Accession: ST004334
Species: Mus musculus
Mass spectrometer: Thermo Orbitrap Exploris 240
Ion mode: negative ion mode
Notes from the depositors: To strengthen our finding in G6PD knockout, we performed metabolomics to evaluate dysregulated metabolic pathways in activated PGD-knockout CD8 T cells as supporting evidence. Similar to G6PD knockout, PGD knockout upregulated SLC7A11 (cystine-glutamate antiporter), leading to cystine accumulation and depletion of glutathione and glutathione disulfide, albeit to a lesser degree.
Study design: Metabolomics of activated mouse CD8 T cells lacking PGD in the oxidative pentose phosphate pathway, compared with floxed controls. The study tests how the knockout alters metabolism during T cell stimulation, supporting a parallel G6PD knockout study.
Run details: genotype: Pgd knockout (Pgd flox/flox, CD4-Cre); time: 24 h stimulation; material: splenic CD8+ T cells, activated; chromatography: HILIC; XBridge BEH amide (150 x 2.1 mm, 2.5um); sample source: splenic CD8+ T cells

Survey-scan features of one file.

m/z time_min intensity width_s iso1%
312.892 14.37 2.3e5 22 -
258.950 14.37 8.9e4 28 -
253.924 14.37 4.4e4 25 -
194.906 14.40 6.2e5 9 -
272.883 14.40 1.0e5 21 -
195.906 14.43 9.3e4 23 8
236.953 14.43 4.5e4 23 -
293.136 14.46 5.6e4 11 -
313.138 14.46 5.0e4 8 -
172.958 14.49 3.2e5 39 -
196.994 14.49 8.1e4 30 -
154.947 14.49 4.6e4 27 -
114.980 14.56 3.0e5 8 -
123.902 14.60 6.0e5 10 -
160.950 14.66 3.6e5 13 -
119.017 14.66 2.4e5 44 -
158.989 14.69 7.1e5 9 -
158.970 14.69 5.9e5 9 -
125.900 14.69 4.6e5 30 -
192.958 14.69 4.3e5 9 -
157.994 14.69 4.1e5 9 -
212.957 14.69 2.1e5 7 -
156.986 14.69 6.4e4 9 -
194.947 14.75 7.7e5 14 -
125.900 14.75 4.7e5 8 -
78.959 14.75 3.4e5 7 -
119.017 14.80 2.7e5 10 -
132.868 14.80 6.2e4 71 -
160.949 14.82 4.0e5 10 -
188.903 14.82 3.5e4 27 -
123.902 14.85 6.6e5 27 -
156.993 14.85 3.2e5 6 -
156.987 14.85 1.2e5 17 -
156.996 14.85 1.1e5 19 -
227.691 14.85 4.6e4 12 -
370.813 14.85 3.3e4 27 -
292.924 14.87 1.7e5 28 -
270.935 14.87 7.5e4 32 -
156.984 14.87 4.9e4 10 -
192.958 14.90 6.8e5 12 2
114.936 14.90 1.7e5 106 -
288.869 14.90 6.1e4 27 -
248.924 14.90 3.8e4 22 -
212.957 14.92 4.4e5 13 4
336.818 14.92 2.8e5 25 -
142.975 14.92 1.6e5 28 -
156.987 14.92 1.4e5 24 -
196.926 14.92 1.4e5 28 -
156.995 14.92 1.3e5 25 -
292.828 14.92 1.0e5 24 -
232.903 14.92 1.0e5 44 -
330.870 14.92 7.9e4 24 -
116.935 14.92 6.9e4 99 -
232.893 14.92 6.1e4 28 -
374.772 14.92 5.6e4 22 -
134.047 14.92 4.7e4 12 -
286.880 14.92 4.3e4 24 -
438.771 14.92 4.2e4 24 -
308.891 14.92 3.9e4 25 -
274.904 14.92 3.7e4 28 -
72.970 14.92 3.6e4 32 -
356.102 14.92 3.3e4 16 -
272.838 14.92 3.2e4 31 -
254.968 14.94 4.1e5 23 6
230.914 14.94 2.6e5 28 -
216.994 14.94 1.3e5 32 -
328.891 14.94 1.3e5 22 -
436.773 14.94 1.2e5 22 -
116.978 14.94 7.8e4 30 -
388.910 14.94 6.6e4 20 -
298.881 14.94 6.2e4 24 -
492.836 14.94 4.9e4 18 -
368.834 14.94 4.0e4 24 -
398.817 14.94 3.5e4 21 -
536.730 14.94 3.3e4 22 -
310.935 14.97 4.7e5 22 6
350.868 14.97 3.3e5 20 -
330.880 14.97 2.5e5 25 5
116.960 14.97 2.0e5 36 -
408.910 14.97 1.7e5 19 10
434.794 14.97 1.1e5 21 -
298.862 14.97 9.1e4 22 -
368.911 14.97 5.1e4 25 -
390.803 14.97 4.0e4 22 -
368.824 14.97 3.8e4 21 -
436.791 14.97 3.6e4 21 -
192.958 14.99 7.1e5 13 -
334.839 14.99 4.8e5 22 4
392.879 14.99 3.7e5 19 7
238.859 14.99 3.0e5 25 -
394.858 14.99 1.7e5 20 8
432.814 14.99 1.3e5 19 7
490.857 14.99 8.9e4 16 -
352.866 14.99 8.6e4 20 -
448.846 14.99 7.1e4 18 -
396.837 14.99 7.0e4 21 -
270.849 14.99 6.6e4 25 -
428.856 14.99 6.4e4 24 -
160.968 14.99 6.4e4 28 -
354.941 14.99 4.9e4 20 -
296.883 15.01 3.1e5 24 5
254.891 15.01 2.1e5 24 -
137.996 15.01 1.2e5 30 -
290.935 15.01 1.0e5 27 -
338.814 15.01 7.9e4 25 -
150.947 15.01 6.9e4 30 -
256.947 15.01 6.4e4 25 -
214.955 15.01 6.2e4 25 -
194.955 15.01 4.6e4 27 -
370.804 15.01 3.5e4 25 -
232.912 15.01 3.5e4 25 -
212.957 15.03 4.5e5 10 -
220.887 15.03 2.4e5 9 -
236.918 15.03 2.3e5 8 -
159.992 15.03 6.1e4 26 17
99.006 15.05 5.1e5 5 -
156.997 15.05 4.1e4 14 -
178.973 15.09 3.6e5 5 -
318.865 15.11 2.8e5 8 4
181.009 15.11 1.6e5 6 -
320.844 15.11 1.2e5 7 -
276.854 15.11 1.0e5 7 -
416.840 15.11 7.0e4 13 -
418.820 15.11 5.1e4 9 -
358.798 15.11 4.1e4 10 -
420.799 15.11 4.0e4 9 -
236.919 15.13 7.6e5 6 3
220.887 15.13 7.4e5 8 -
176.984 15.13 5.8e5 5 -
376.905 15.13 2.5e5 18 8
334.896 15.13 2.3e5 10 6
314.906 15.13 1.5e5 11 -
222.885 15.13 9.4e4 10 -
280.909 15.13 5.9e4 11 -
312.917 15.13 5.6e4 9 -
342.824 15.13 5.4e4 7 -
378.884 15.13 5.0e4 10 -
432.872 15.13 4.5e4 16 -
272.895 15.13 3.3e4 12 -
294.961 15.16 3.3e5 10 5
214.940 15.16 1.1e5 8 -
276.950 15.16 1.1e5 11 -
304.870 15.16 8.5e4 7 -
180.952 15.16 7.0e4 9 -
216.929 15.16 5.5e4 11 -
358.855 15.16 5.4e4 8 -
402.845 15.16 4.6e4 8 -
394.934 15.16 3.2e4 8 -
302.891 15.17 4.3e5 8 -
336.971 15.17 1.9e5 10 9
260.880 15.17 1.7e5 7 -
125.900 15.17 1.5e5 5 -
416.898 15.17 1.1e5 9 -
400.866 15.17 1.0e5 10 -
326.852 15.17 7.7e4 7 -
304.889 15.17 6.2e4 7 -
424.828 15.17 3.8e4 6 -
274.961 15.17 3.3e4 10 -
204.913 15.19 6.4e5 9 -
238.994 15.19 5.4e5 14 -
196.983 15.19 5.3e5 11 -
318.922 15.19 3.8e5 9 6
384.892 15.19 2.2e5 9 -
244.906 15.19 2.0e5 10 -
342.881 15.19 1.1e5 8 -
386.871 15.19 6.0e4 8 -
288.896 15.19 5.8e4 9 -
256.921 15.19 5.1e4 8 -
362.910 15.19 4.0e4 8 -
440.859 15.19 3.2e4 9 -
360.931 15.21 5.5e5 9 7
376.962 15.21 3.3e5 11 8
298.932 15.21 3.0e5 12 -
400.923 15.21 2.4e5 8 -
201.020 15.21 1.4e5 51 -
310.878 15.21 1.3e5 8 -
424.885 15.21 7.7e4 7 -
482.870 15.21 7.6e4 14 -
296.943 15.21 6.6e4 10 -
396.908 15.21 5.5e4 9 -
177.983 15.21 4.1e4 13 -
468.875 15.21 3.7e4 7 -
206.911 15.21 3.7e4 10 -
178.934 15.21 3.4e4 8 -
198.981 15.21 3.3e4 9 -
286.917 15.23 5.9e5 8 5
442.934 15.23 2.8e5 10 -
326.909 15.23 2.3e5 8 -
144.975 15.23 1.7e5 12 -
466.896 15.23 1.2e5 10 -
418.973 15.23 1.2e5 10 -
370.897 15.23 6.8e4 9 -
408.854 15.23 6.2e4 7 -
198.966 15.23 5.4e4 12 -
320.914 15.23 4.5e4 13 -
498.844 15.23 4.4e4 13 -
240.992 15.23 4.0e4 11 -
188.939 15.25 3.9e5 11 -
100.986 15.25 2.1e5 16 -
458.966 15.25 2.0e5 10 -
482.927 15.25 1.3e5 9 -
116.929 15.25 1.2e5 8 -
149.945 15.25 1.1e5 222 -
548.900 15.25 9.8e4 8 -
236.953 15.25 5.2e4 4 -
206.950 15.25 5.1e4 10 -
134.973 15.25 4.8e4 11 -
444.932 15.25 4.7e4 7 -
572.861 15.25 3.9e4 7 -
158.939 15.25 3.2e4 6 -
384.949 15.26 6.3e5 11 8
368.918 15.26 4.2e5 10 6
450.922 15.26 3.4e5 11 9
228.932 15.26 2.3e5 10 -
76.970 15.26 1.6e5 40 -
564.931 15.26 8.2e4 11 -
194.906 15.26 7.7e4 6 -
240.947 15.26 6.8e4 16 -
74.025 15.26 6.6e4 46 -
540.970 15.26 5.9e4 7 -
402.915 15.26 4.7e4 7 -
588.892 15.26 4.5e4 5 -
506.889 15.26 4.4e4 7 -
654.865 15.26 4.3e4 8 -
272.922 15.26 4.0e4 10 -
524.938 15.28 2.0e5 13 -
380.933 15.28 1.4e5 12 -
556.887 15.28 1.1e5 10 -
162.960 15.28 1.0e5 12 -
474.883 15.28 7.6e4 15 -
452.901 15.28 7.4e4 10 -
75.009 15.28 6.8e4 54 -
500.977 15.28 6.3e4 12 -
95.980 15.28 5.8e4 86 -
580.849 15.28 4.9e4 10 -
361.983 15.28 4.0e4 9 -
466.953 15.30 5.4e5 10 -
532.926 15.30 2.6e5 11 -
258.987 15.30 2.1e5 18 -
572.918 15.30 1.4e5 11 -
490.915 15.30 1.3e5 9 -
462.937 15.30 7.8e4 13 -
630.904 15.30 7.4e4 14 -
428.958 15.30 6.5e4 11 -
662.851 15.30 6.3e4 8 -
354.923 15.30 5.0e4 11 -
306.919 15.30 4.5e4 9 -
356.962 15.30 4.4e4 10 -
588.835 15.30 4.4e4 11 -
232.925 15.30 4.4e4 5 -
427.955 15.30 3.5e4 10 -
442.992 15.31 7.3e5 16 11
172.958 15.31 7.0e5 7 -
196.994 15.31 4.7e5 7 -
147.947 15.31 2.7e5 165 -
392.937 15.31 2.3e5 20 -
154.947 15.31 1.4e5 7 -
404.002 15.31 1.1e5 29 -
346.955 15.31 9.3e4 14 -
498.902 15.31 8.1e4 14 -
99.005 15.31 7.5e4 7 -
232.979 15.31 7.1e4 8 -
173.957 15.31 6.7e4 7 -
154.062 15.31 6.6e4 9 -
678.883 15.31 6.4e4 9 -
256.961 15.31 6.2e4 5 -
280.969 15.31 6.0e4 12 -
174.955 15.31 5.2e4 6 -
113.022 15.31 4.4e4 12 -
646.935 15.31 4.0e4 8 -
670.896 15.31 3.9e4 6 -
428.940 15.31 3.4e4 8 -
616.908 15.31 3.3e4 7 -
508.964 15.33 7.3e5 16 -
155.002 15.33 4.1e5 78 -
614.929 15.33 2.6e5 14 -
103.957 15.33 1.7e5 51 -
105.955 15.33 6.5e4 12 -
536.920 15.33 6.5e4 6 -
99.009 15.33 5.8e4 9 -
454.916 15.33 5.6e4 7 -
404.997 15.33 5.3e4 13 -
596.880 15.33 5.1e4 9 -
670.839 15.33 3.9e4 8 -
426.934 15.33 3.7e4 7 -
515.914 15.33 3.6e4 7 -
223.013 15.34 1.3e5 8 -
638.891 15.34 1.2e5 11 -
720.894 15.34 1.1e5 12 -
427.964 15.34 9.4e4 11 -
283.023 15.34 6.5e4 11 -
604.867 15.34 5.2e4 9 -
495.917 15.34 4.2e4 9 -
590.968 15.36 4.7e5 18 -
548.957 15.36 3.4e5 14 13
672.971 15.36 2.4e5 22 -
696.933 15.36 1.6e5 17 -
458.909 15.36 1.5e5 20 -
646.878 15.36 1.4e5 11 -
778.935 15.36 1.4e5 27 -
564.874 15.36 1.1e5 21 -
435.951 15.36 9.2e4 20 -
436.927 15.36 8.9e4 12 -
232.965 15.36 8.4e4 16 -
491.953 15.36 8.2e4 11 -
354.960 15.36 5.9e4 10 -
518.931 15.36 5.8e4 8 -
592.947 15.36 5.3e4 9 -
247.985 15.37 3.8e5 42 -
141.010 15.37 2.6e5 12 -
654.922 15.37 1.4e5 14 -
580.906 15.37 1.3e5 17 -
728.881 15.37 1.2e5 22 -
512.958 15.37 9.6e4 11 -
736.925 15.37 8.9e4 11 -
329.980 15.37 7.3e4 19 -
606.999 15.37 6.8e4 13 -
470.925 15.37 5.8e4 7 -
138.988 15.37 4.2e4 11 -
634.923 15.37 3.4e4 6 -
556.944 15.39 3.8e5 17 -
524.995 15.39 3.0e5 16 19
474.941 15.39 2.4e5 15 -
540.913 15.39 2.3e5 16 -
630.960 15.39 2.3e5 12 -
606.942 15.39 2.0e5 16 -
754.974 15.39 1.5e5 20 -
532.955 15.39 1.4e5 10 -
553.960 15.39 1.3e5 12 -
802.897 15.39 9.0e4 13 -
794.967 15.39 8.7e4 20 -
577.921 15.39 8.1e4 14 -
84.991 15.39 6.6e4 16 -
760.886 15.39 6.4e4 10 -
263.004 15.39 6.1e4 6 -
510.944 15.39 5.0e4 11 -
454.944 15.40 1.6e5 6 -
647.945 15.40 1.6e5 13 -
565.940 15.40 1.5e5 12 -
573.956 15.40 1.4e5 16 -
330.989 15.40 1.4e5 39 -
585.937 15.40 1.2e5 4 -
591.971 15.40 1.0e5 8 -
860.939 15.40 8.8e4 19 -
716.926 15.40 7.0e4 17 -
140.998 15.40 6.5e4 9 -
507.927 15.40 6.5e4 11 -
342.977 15.40 6.5e4 13 -
451.974 15.40 5.8e4 15 -
876.971 15.40 5.3e4 6 -
436.963 15.40 4.5e4 6 -
140.990 15.40 4.3e4 11 -
495.946 15.42 2.2e5 15 -
655.959 15.42 1.5e5 13 -
248.986 15.42 1.3e5 42 -
581.914 15.42 1.2e5 6 -
166.984 15.42 1.2e5 16 -
548.928 15.42 9.6e4 22 -
818.929 15.42 8.8e4 20 -
509.968 15.42 8.7e4 12 -
141.037 15.42 8.6e4 6 -
140.996 15.42 8.0e4 11 -
659.924 15.42 7.5e4 8 -
534.987 15.42 7.2e4 11 -
884.900 15.42 7.1e4 10 -
618.923 15.42 6.6e4 7 -
674.951 15.42 6.4e4 16 -
667.940 15.42 6.3e4 12 -
536.948 15.43 2.6e5 18 -
662.909 15.43 2.0e5 15 39
369.979 15.43 1.9e5 25 35
712.964 15.43 1.8e5 16 -
442.963 15.43 1.7e5 17 -
614.958 15.43 1.4e5 16 -
630.932 15.43 1.2e5 19 -
503.933 15.43 9.1e4 11 -
900.931 15.43 8.8e4 11 -
545.929 15.43 8.3e4 9 -
446.928 15.43 8.0e4 10 -
486.006 15.43 7.4e4 13 -
730.447 15.43 7.4e4 8 -
635.964 15.45 1.6e5 26 -
578.451 15.45 9.8e4 6 -
626.939 15.45 8.0e4 14 -
700.926 15.45 7.8e4 7 -
227.005 15.45 6.7e4 11 -
422.967 15.45 6.3e4 6 -
638.948 15.46 6.1e5 33 -
475.950 15.46 2.9e5 25 -
346.010 15.46 2.1e5 36 -
487.930 15.46 1.2e5 15 -
641.091 15.46 8.1e4 30 -
345.000 15.46 8.0e4 7 -
369.971 15.46 7.6e4 14 -
582.981 15.46 6.3e4 16 -
594.962 15.48 1.9e5 19 -
484.466 15.48 1.2e5 30 -
301.052 15.48 1.1e5 30 -
688.946 15.48 1.1e5 24 -
140.977 15.48 9.5e4 8 -
